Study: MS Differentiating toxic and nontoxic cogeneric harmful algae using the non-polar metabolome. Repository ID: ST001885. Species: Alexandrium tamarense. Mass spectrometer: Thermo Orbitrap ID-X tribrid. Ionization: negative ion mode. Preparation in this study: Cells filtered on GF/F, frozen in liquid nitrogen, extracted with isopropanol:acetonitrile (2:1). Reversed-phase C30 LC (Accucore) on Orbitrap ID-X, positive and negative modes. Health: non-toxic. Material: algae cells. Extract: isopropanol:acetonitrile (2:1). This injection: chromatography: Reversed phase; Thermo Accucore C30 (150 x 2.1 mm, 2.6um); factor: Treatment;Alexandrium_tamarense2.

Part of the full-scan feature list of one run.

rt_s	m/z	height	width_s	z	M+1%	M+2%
394	876.380	1.6e5	4	-	-	-
394	791.714	1.5e5	21	-	-	-
395	733.708	6.1e5	18	1	58	18
395	763.719	5.5e5	12	-	-	-
395	1358.747	3.6e5	4	1	77	42
395	981.699	1.6e5	3	-	-	-
395	710.594	3.7e5	3	-	-	-
395	747.724	3.6e5	11	1	64	-
396	997.699	2.8e5	4	1	67	-
397	1123.747	4.0e5	4	1	66	33
397	1071.715	3.5e5	4	1	65	-
397	763.609	2.0e5	2	1	62	-
397	1205.896	1.9e5	3	1	73	-
397	1061.451	1.8e5	4	1	66	92
397	845.688	1.4e5	3	1	64	-
398	1175.745	1.1e6	4	1	88	27
398	158.975	1.1e6	3	-	-	-
398	866.339	6.7e5	3	1	41	-
398	930.705	6.5e5	3	1	56	22
398	737.594	3.1e5	7	1	67	-
398	170.833	1.7e5	8	-	-	-
398	159.975	1.6e5	2	-	-	-
398	771.651	1.6e5	3	-	-	-
398	707.683	1.6e5	14	-	-	-
398	999.694	1.6e5	7	1	68	-
398	1023.715	1.4e5	7	-	-	-
398	761.594	2.4e5	3	1	48	-
398	669.548	1.8e5	3	1	45	-
399	1372.763	3.7e5	3	1	52	27
399	674.886	2.9e5	3	2	87	-
399	593.551	2.9e5	17	1	44	-
399	1149.762	2.6e5	3	1	70	-
399	851.677	2.3e5	6	1	73	-
399	695.547	2.3e5	3	1	34	-
399	771.614	1.7e5	3	-	-	-
399	1033.724	1.7e5	2	-	-	-
399	825.662	6.5e5	6	1	50	18
399	901.549	2.7e5	3	1	48	-
399	898.691	2.4e5	3	1	46	-
399	777.734	2.3e5	5	-	-	-
399	777.662	2.3e5	4	1	46	-
400	704.583	5.9e5	3	1	48	10
400	1073.731	4.1e5	3	1	89	-
400	197.808	3.3e5	4	-	-	-
400	195.811	2.7e5	3	-	-	-
400	199.805	1.6e5	2	-	-	-
400	1256.809	1.2e6	4	1	75	33
400	1143.701	5.9e5	4	1	82	35
401	803.750	4.4e5	8	1	80	16
401	633.582	2.2e5	6	1	60	-
401	1079.715	2.2e5	4	1	46	-
401	778.738	2.0e5	12	-	-	-
401	719.692	5.0e5	4	-	-	-
401	1469.368	3.0e5	3	1	114	-
401	231.932	1.9e5	10	-	-	-
401	1039.747	1.7e5	3	1	42	-
401	924.707	1.7e5	4	1	75	-
402	799.646	4.6e5	5	1	56	14
403	1483.943	3.0e5	3	1	91	52
403	1987.436	1.5e5	2	1	106	76
403	1359.879	3.7e5	4	1	115	46
403	724.610	2.4e5	3	1	39	-
404	1024.708	9.5e5	4	1	63	24
404	1868.442	1.1e6	3	1	109	75
404	1270.824	3.7e5	3	1	87	31
404	1045.805	3.2e5	4	1	78	20
404	946.692	3.1e5	3	1	48	30
404	705.576	1.7e5	2	-	-	-
405	856.689	3.3e5	4	1	48	-
405	1001.697	4.2e5	4	1	80	-
405	903.636	1.9e5	4	1	44	-
405	1813.272	1.6e5	3	1	129	79
406	801.662	8.0e5	4	1	52	14
406	1045.532	3.0e5	4	1	89	-
406	1409.895	7.6e5	3	1	85	41
406	887.699	3.6e5	3	1	58	-
406	720.371	2.7e5	3	1	39	-
406	971.495	1.9e5	4	1	53	-
406	969.536	1.8e5	3	1	91	-
407	861.683	3.0e5	3	1	53	-
407	777.734	1.8e5	8	-	-	-
407	1599.123	1.6e5	2	1	65	-
407	785.575	2.9e5	3	1	47	-
407	1543.386	2.1e5	3	1	152	-
407	1101.763	1.7e5	3	1	98	40
408	1309.863	3.4e5	4	1	87	33
408	1033.724	2.7e5	4	1	54	-
408	1281.832	1.8e5	4	1	84	-
409	905.640	3.4e5	4	1	50	-
409	231.932	2.1e5	12	-	-	-
409	959.739	1.4e5	2	-	-	-
409	1193.750	3.7e5	3	1	91	36
409	775.719	1.4e5	9	-	-	-
410	829.693	6.3e5	3	1	71	18
410	643.532	3.4e5	3	1	28	-
410	861.792	2.6e5	11	-	-	-
410	720.696	2.6e5	7	1	39	-
410	977.709	2.5e5	6	1	80	-
410	1005.756	2.2e5	5	1	97	-
410	917.818	1.6e5	11	1	63	-
410	761.703	1.6e5	9	1	44	-
410	827.677	5.6e5	4	1	61	-
410	689.681	4.5e5	9	1	59	-
410	607.567	3.3e5	4	1	38	-
410	791.750	2.6e5	10	1	71	-
410	577.556	2.5e5	9	1	38	-
410	847.776	2.3e5	9	1	76	-
410	957.683	2.2e5	4	1	79	-
410	773.739	2.1e5	8	1	59	-
410	647.598	1.9e5	9	-	-	-
410	579.572	1.9e5	4	-	-	-
410	889.823	1.9e5	11	-	-	-
410	173.436	1.7e5	4	-	-	-
410	875.808	1.6e5	9	1	60	-
410	903.803	1.6e5	6	1	58	-
410	1266.068	1.5e5	2	-	-	-
411	1051.746	9.7e5	4	1	70	20
411	684.547	7.2e5	3	-	-	-
411	1106.750	5.9e5	2	1	32	-
411	817.766	3.3e5	9	1	67	-
411	593.587	2.5e5	9	1	46	-
411	591.572	2.3e5	10	-	-	-
411	701.549	2.1e5	4	1	71	-
411	703.697	1.9e5	7	-	-	-
411	649.614	1.8e5	6	1	57	-
411	890.827	1.7e5	8	-	-	-
411	711.559	1.5e5	4	-	-	-
411	641.536	1.5e5	3	-	-	-
411	621.619	1.5e5	10	-	-	-
411	859.813	1.5e5	24	1	69	-
411	1045.532	7.6e5	3	1	65	50
411	775.755	5.2e5	14	1	65	21
411	805.766	5.0e5	9	1	77	26
411	845.797	4.3e5	13	-	-	-
411	1028.728	3.8e5	6	-	-	-
411	787.755	3.0e5	9	-	-	-
411	607.603	2.9e5	10	1	58	-
411	903.839	2.4e5	17	1	63	-
411	1418.936	2.2e5	7	-	-	-
411	862.795	2.0e5	7	1	58	-
411	900.707	1.8e5	3	1	39	-
411	914.731	1.6e5	4	1	65	-
411	1350.829	1.6e5	3	-	-	-
411	1292.068	1.6e5	2	1	67	-
411	635.598	1.6e5	24	1	41	-
411	931.834	1.5e5	4	1	65	-
412	747.724	1.3e6	9	1	55	16
412	1171.732	4.8e5	3	1	57	23
412	607.578	3.6e5	4	1	41	-
412	1183.768	3.5e5	3	1	107	44
412	1177.794	3.1e5	3	1	80	-
412	819.781	2.8e5	9	1	56	29
412	831.781	2.7e5	9	1	65	-
412	1196.842	2.0e5	3	1	71	-
412	1617.404	2.0e5	3	1	146	-
412	879.709	4.6e5	6	1	66	21
412	926.723	3.5e5	4	1	65	-
412	1335.878	3.4e5	4	1	66	48
412	1027.725	3.1e5	8	-	-	-
413	1222.857	5.3e5	4	1	76	42
414	905.725	3.4e5	5	1	60	-
414	1077.762	4.3e5	4	1	67	25
414	846.800	2.3e5	14	-	-	-
414	788.758	1.8e5	8	-	-	-
415	717.713	1.3e6	12	1	54	13
415	853.693	1.2e6	6	1	58	-
415	805.693	2.7e5	4	1	58	-
415	1029.730	2.0e5	6	1	40	-
415	1098.820	1.6e5	7	1	86	-
415	1210.857	2.6e5	3	1	89	41
415	661.614	1.8e5	14	-	-	-
415	728.641	1.8e5	4	-	-	-
416	299.099	4.4e5	110	1	11	-
416	859.751	2.7e5	3	1	64	-
416	1417.933	1.9e5	5	-	-	-
416	1214.810	1.6e5	3	1	98	-
416	761.739	4.7e5	10	1	57	15
416	1031.745	3.9e5	3	1	53	-
416	1740.127	2.3e5	2	1	163	82
416	621.582	2.2e5	12	1	47	-
416	697.579	2.1e5	3	1	45	-
416	1073.836	1.5e5	4	1	65	-
417	158.975	5.6e5	4	-	-	-
417	894.370	5.6e5	4	1	43	-
417	1236.873	5.0e5	3	1	74	30
417	885.767	3.2e5	4	1	46	-
417	959.699	1.5e5	5	1	64	-
419	1052.791	1.6e5	8	-	-	-
419	1061.755	1.5e5	3	1	62	-
419	1337.796	1.4e5	9	-	-	-
420	1262.941	1.7e5	4	1	75	-
420	985.714	1.6e5	7	1	75	-
420	1003.746	1.5e5	4	1	85	-
420	1040.791	7.6e5	3	1	65	28
420	1014.775	2.1e5	3	1	62	-
420	829.693	1.5e5	4	1	52	-
421	1537.900	4.8e5	3	1	86	47
421	768.446	1.6e5	3	2	102	-
421	843.607	1.5e5	3	1	61	-
421	944.735	2.0e5	4	1	75	-
422	1121.750	4.1e5	3	1	72	23
422	1094.838	3.0e5	4	1	73	29
422	731.729	2.9e5	12	-	-	-
422	1147.765	1.4e5	4	-	-	-
423	1185.784	3.8e5	3	1	73	30
423	945.683	3.3e5	3	1	71	34
423	831.709	2.2e5	3	1	61	-
423	748.403	2.0e5	4	1	31	-
423	1148.769	1.7e5	4	-	-	-
423	1338.799	1.4e5	8	1	50	-
424	654.604	1.1e6	3	1	46	10
424	1105.793	2.4e5	4	1	71	27
424	1131.776	1.4e5	3	1	58	-
425	1028.791	5.5e5	4	1	63	28
425	1231.841	2.8e5	4	1	73	38
425	732.732	1.7e5	11	1	28	-
425	1111.768	2.4e5	4	1	62	25
425	605.587	1.6e5	12	1	47	-
426	1108.854	1.8e5	4	1	76	-
427	1034.789	5.2e5	3	1	68	20
427	713.574	1.1e6	4	1	46	14
427	789.771	6.3e5	9	1	61	20
427	609.594	3.9e5	4	1	42	-
427	933.756	3.8e5	3	1	58	28
427	293.176	3.2e5	54	1	22	-
427	887.844	2.5e5	12	1	60	20
427	847.813	2.4e5	10	1	62	22
427	829.802	1.6e5	9	1	69	-
428	817.802	3.3e5	10	1	64	-
428	712.578	3.1e5	3	-	-	-
428	926.746	2.5e5	4	1	53	23
428	881.724	1.6e5	4	1	72	-
428	1060.804	1.5e5	3	1	74	-
429	759.760	6.7e5	12	1	65	8
429	887.782	2.7e5	4	1	64	32
429	957.725	1.4e5	4	1	60	-
429	913.798	2.4e5	4	1	55	-
429	1148.810	2.1e5	4	1	56	29
429	803.786	1.8e5	13	1	68	-
430	1060.768	2.4e5	4	1	86	31
430	1037.780	1.5e5	4	1	74	-
430	1162.826	1.4e5	3	1	83	-
431	1565.931	3.7e5	3	1	91	50
432	981.741	1.6e5	6	1	68	-
434	1108.853	3.5e5	3	1	77	29
434	922.402	5.5e5	4	1	48	9
434	158.975	4.3e5	4	-	-	-
434	1465.901	2.6e5	3	1	69	50
437	1624.151	4.4e5	3	1	90	57
437	1056.822	2.3e5	3	1	70	26
437	780.673	1.6e5	4	1	48	-
437	1082.838	4.4e5	8	1	70	31
438	1113.783	2.7e5	4	1	92	26
441	1062.820	1.7e5	3	1	66	20
442	831.818	2.4e5	16	1	75	-
442	878.746	2.3e5	3	1	48	-
442	1097.857	1.9e5	4	1	42	-
442	841.637	2.0e5	3	1	56	-
444	248.961	2.4e5	7	-	-	-
444	1011.773	1.9e5	3	1	76	28
445	873.683	1.6e5	4	1	56	-
446	1485.975	1.4e5	4	1	91	60
447	741.606	1.7e5	4	1	45	-
448	1108.854	2.5e5	4	1	75	37
449	801.807	3.8e5	6	1	55	-
449	1588.085	2.9e5	4	1	96	49
450	1411.959	5.9e5	4	1	83	44
450	1453.931	2.7e5	4	1	89	62
451	904.762	1.6e5	3	1	57	-
451	1635.167	1.5e5	4	1	70	51
451	880.741	2.2e5	4	1	69	26
452	1488.054	4.1e5	4	1	93	47
452	950.433	2.8e5	4	1	34	-
453	158.975	1.5e5	8	-	-	-
454	1514.069	4.5e5	4	1	82	46
457	1477.146	3.6e5	4	1	88	49
457	1564.085	1.5e5	4	1	131	71
457	1503.161	2.0e5	4	1	92	48
458	906.777	2.0e5	4	1	64	20
459	1435.992	7.1e5	4	1	104	59
460	1540.085	3.0e5	4	1	93	46
460	1502.070	3.2e5	4	1	87	47
461	1528.085	2.0e5	4	1	93	56
462	1616.116	4.4e5	4	1	100	54
462	1019.845	2.8e5	5	1	83	34
462	1590.101	1.8e5	3	1	116	57
462	1481.963	1.7e5	3	1	115	42
463	1439.991	3.9e5	4	1	99	56
466	1490.070	2.1e5	4	1	94	41
469	1542.101	2.3e5	6	1	112	56
475	1530.100	3.5e5	4	1	97	47
476	1519.193	2.1e5	4	1	124	62
479	1516.055	1.5e5	4	1	120	59
481	1363.992	1.6e5	5	1	102	37
481	1390.007	1.5e5	4	1	84	44
482	1644.169	2.3e5	5	1	97	60
483	1544.116	3.4e5	4	1	93	47
496	345.104	2.3e5	22	-	-	-
500	1333.068	1.5e5	4	1	74	-
501	1359.084	1.6e5	4	1	81	48
510	943.761	1.0e6	5	1	66	26
525	520.911	1.5e5	9	-	-	-
527	452.923	3.1e5	11	-	-	-
529	384.935	3.6e5	11	-	-	-
532	180.973	2.2e5	36	-	-	-
533	248.961	7.2e5	59	-	-	-
536	316.948	3.6e5	57	-	-	-
539	452.923	3.5e5	20	-	-	-
543	588.897	1.5e5	8	-	-	-
550	520.911	2.3e5	18	-	-	-
581	551.037	1.5e5	7	-	-	-
588	387.026	1.4e5	48	-	-	-
591	391.001	1.7e5	174	-	-	-
592	405.017	1.7e5	73	-	-	-
593	341.004	1.9e5	169	-	-	-
593	455.014	1.6e5	183	-	-	-
597	373.010	2.0e5	47	-	-	-
597	593.082	1.7e5	47	-	-	-
597	323.013	1.8e5	48	-	-	-
599	505.011	1.5e5	57	-	-	-
603	355.019	1.8e5	48	-	-	-
605	487.020	1.6e5	53	-	-	-
607	437.023	1.5e5	160	-	-	-
608	308.998	1.6e5	68	-	-	-
610	291.008	1.7e5	52	-	-	-
618	423.007	1.7e5	79	-	-	-
620	192.989	1.4e5	73	-	-	-
661	374.906	1.8e5	90	-	-	-
661	306.919	1.6e5	90	-	-	-
689	714.844	3.4e5	77	-	-	-
690	646.856	3.4e5	77	-	-	-
694	510.882	2.9e5	86	-	-	-
696	782.831	2.7e5	68	-	-	-
699	442.894	2.5e5	93	-	-	-
700	578.868	3.4e5	78	-	-	-
702	850.819	1.9e5	71	-	-	-
702	437.023	1.5e5	9	-	-	-
702	918.806	1.8e5	27	-	-	-
702	725.876	1.5e5	8	1	51	-
703	291.008	1.7e5	9	-	-	-
704	724.872	1.2e6	8	-	-	-
704	792.860	1.0e6	8	1	13	-
704	860.847	8.1e5	7	-	-	-
704	996.823	4.5e5	6	1	18	-
704	1064.810	2.8e5	6	1	23	-
704	758.866	2.4e5	6	-	-	-
704	690.879	2.3e5	6	-	-	-
704	826.854	2.3e5	5	-	-	-
704	1132.798	2.2e5	6	1	24	-
704	962.829	1.8e5	4	-	-	-
705	656.885	1.2e6	8	1	12	4
705	928.835	5.5e5	7	1	16	-
705	259.002	2.1e5	9	-	-	-
705	844.595	2.1e5	2	1	37	-
705	405.017	1.9e5	10	-	-	-
705	894.841	1.8e5	6	-	-	-
705	345.104	1.6e5	9	-	-	-
706	384.935	9.9e5	16	1	9	-
706	248.961	9.6e5	9	1	5	-
706	387.026	1.4e5	9	-	-	-
706	316.948	9.6e5	8	-	-	-
706	180.973	2.9e5	9	-	-	-
714	844.595	4.6e5	2	1	62	18
714	765.483	2.6e5	2	1	49	-
714	813.480	2.2e5	2	1	46	-
714	975.533	2.2e5	2	1	54	21
714	534.366	1.6e5	2	-	-	-
714	793.514	1.5e5	2	1	38	-
714	1003.564	1.5e5	2	1	55	-
714	811.464	1.5e5	3	1	43	-
